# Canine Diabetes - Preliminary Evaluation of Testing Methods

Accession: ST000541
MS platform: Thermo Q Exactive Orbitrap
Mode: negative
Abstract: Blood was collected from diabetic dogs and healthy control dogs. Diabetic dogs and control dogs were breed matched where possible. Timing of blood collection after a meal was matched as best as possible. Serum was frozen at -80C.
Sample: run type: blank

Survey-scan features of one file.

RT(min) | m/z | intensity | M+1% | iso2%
14.60 | 277.1444 | 3.1e4 | - | -
14.60 | 794.5336 | 2.9e4 | 66 | -
14.61 | 138.8601 | 3.3e4 | - | -
14.61 | 222.8470 | 2.5e4 | - | -
14.61 | 116.7957 | 3.7e4 | - | -
14.61 | 125.9290 | 2.7e4 | - | -
14.62 | 816.5255 | 5.3e4 | - | -
14.62 | 112.9987 | 1.2e5 | - | -
14.63 | 568.3620 | 6.2e4 | - | -
14.63 | 146.0362 | 4.3e4 | - | -
14.63 | 210.0784 | 4.0e4 | - | -
14.63 | 173.0467 | 3.9e4 | - | -
14.63 | 133.0407 | 3.4e4 | - | -
14.63 | 132.0205 | 3.2e4 | - | -
14.63 | 141.0205 | 3.1e4 | - | -
14.63 | 170.0471 | 3.0e4 | - | -
14.63 | 196.0627 | 3.0e4 | - | -
14.63 | 766.5410 | 2.7e4 | - | -
14.63 | 838.5677 | 3.4e4 | - | -
14.63 | 337.2055 | 2.9e4 | - | -
14.64 | 284.8413 | 2.6e4 | - | -
14.65 | 840.5772 | 3.5e4 | - | -
14.65 | 145.9313 | 2.6e4 | - | -
14.66 | 113.0355 | 5.0e4 | - | -
14.66 | 177.0781 | 4.8e4 | - | -
14.66 | 124.0277 | 4.1e4 | - | -
14.66 | 135.0677 | 3.2e4 | - | -
14.66 | 165.0780 | 3.2e4 | - | -
14.66 | 108.0568 | 3.1e4 | - | -
14.66 | 186.0784 | 8.9e4 | - | -
14.66 | 150.0671 | 7.6e4 | - | -
14.66 | 127.0514 | 4.6e4 | - | -
14.66 | 111.0198 | 4.6e4 | - | -
14.66 | 155.0363 | 4.4e4 | - | -
14.66 | 184.0628 | 4.3e4 | - | -
14.66 | 202.0733 | 4.2e4 | - | -
14.66 | 110.0440 | 3.6e4 | - | -
14.66 | 123.0199 | 3.6e4 | - | -
14.66 | 146.0552 | 3.1e4 | - | -
14.66 | 146.0723 | 3.0e4 | - | -
14.66 | 108.0396 | 3.0e4 | - | -
14.66 | 156.0566 | 2.6e4 | - | -
14.67 | 90.0093 | 8.4e4 | - | -
14.67 | 82.0294 | 5.9e4 | - | -
14.67 | 162.0672 | 4.3e4 | - | -
14.67 | 160.0629 | 3.8e4 | - | -
14.67 | 160.0516 | 3.5e4 | - | -
14.67 | 116.7979 | 2.5e4 | - | -
14.68 | 90.9801 | 3.1e4 | - | -
14.68 | 147.0674 | 7.7e4 | - | -
14.68 | 164.0465 | 6.0e4 | - | -
14.68 | 140.0467 | 5.7e4 | - | -
14.68 | 144.0566 | 5.1e4 | - | -
14.68 | 198.0784 | 4.4e4 | - | -
14.68 | 173.0828 | 4.1e4 | - | -
14.68 | 150.0308 | 4.1e4 | - | -
14.68 | 161.0832 | 3.7e4 | - | -
14.68 | 183.0675 | 3.5e4 | - | -
14.68 | 210.0785 | 3.4e4 | - | -
14.68 | 764.5247 | 3.2e4 | 56 | -
14.68 | 191.0939 | 2.6e4 | - | -
14.68 | 96.0564 | 2.5e4 | - | -
14.68 | 154.0623 | 2.5e4 | - | -
14.69 | 89.0142 | 2.4e4 | - | -
14.69 | 333.2202 | 2.7e4 | - | -
14.69 | 920.5633 | 7.8e4 | - | -
14.70 | 169.0518 | 3.2e4 | - | -
14.71 | 923.5824 | 4.0e4 | - | -
14.71 | 902.5143 | 2.7e4 | - | -
14.72 | 116.7957 | 5.1e4 | - | -
14.72 | 299.2589 | 1.2e5 | 19 | -
14.72 | 297.2432 | 4.5e4 | - | -
14.72 | 793.5347 | 3.0e4 | - | -
14.73 | 838.5891 | 3.3e4 | - | -
14.73 | 812.5783 | 3.4e4 | - | -
14.74 | 138.0672 | 8.4e4 | - | -
14.74 | 152.0465 | 3.8e4 | - | -
14.74 | 133.0406 | 3.7e4 | - | -
14.74 | 109.0041 | 3.1e4 | - | -
14.74 | 216.0889 | 2.7e4 | - | -
14.74 | 123.0200 | 2.6e4 | - | -
14.74 | 80.0249 | 5.5e4 | - | -
14.74 | 145.9313 | 2.9e4 | - | -
14.74 | 137.0468 | 2.8e4 | - | -
14.75 | 198.0784 | 3.9e4 | - | -
14.75 | 83.9301 | 2.8e4 | - | -
14.75 | 135.0676 | 2.6e4 | - | -
14.76 | 190.0734 | 4.2e4 | - | -
14.76 | 160.0516 | 3.1e4 | - | -
14.78 | 162.9310 | 1.6e5 | - | -
14.78 | 844.5583 | 6.5e4 | - | -
14.78 | 128.8814 | 3.8e4 | - | -
14.78 | 130.8780 | 2.8e4 | - | -
14.78 | 297.2432 | 2.7e4 | - | -
14.78 | 902.5156 | 3.0e4 | - | -
14.79 | 892.6080 | 6.9e4 | - | -
14.79 | 333.2204 | 2.8e4 | - | -
14.79 | 951.5221 | 2.8e4 | - | -
14.80 | 117.0603 | 4.7e4 | - | -
14.80 | 116.7981 | 3.4e4 | - | -
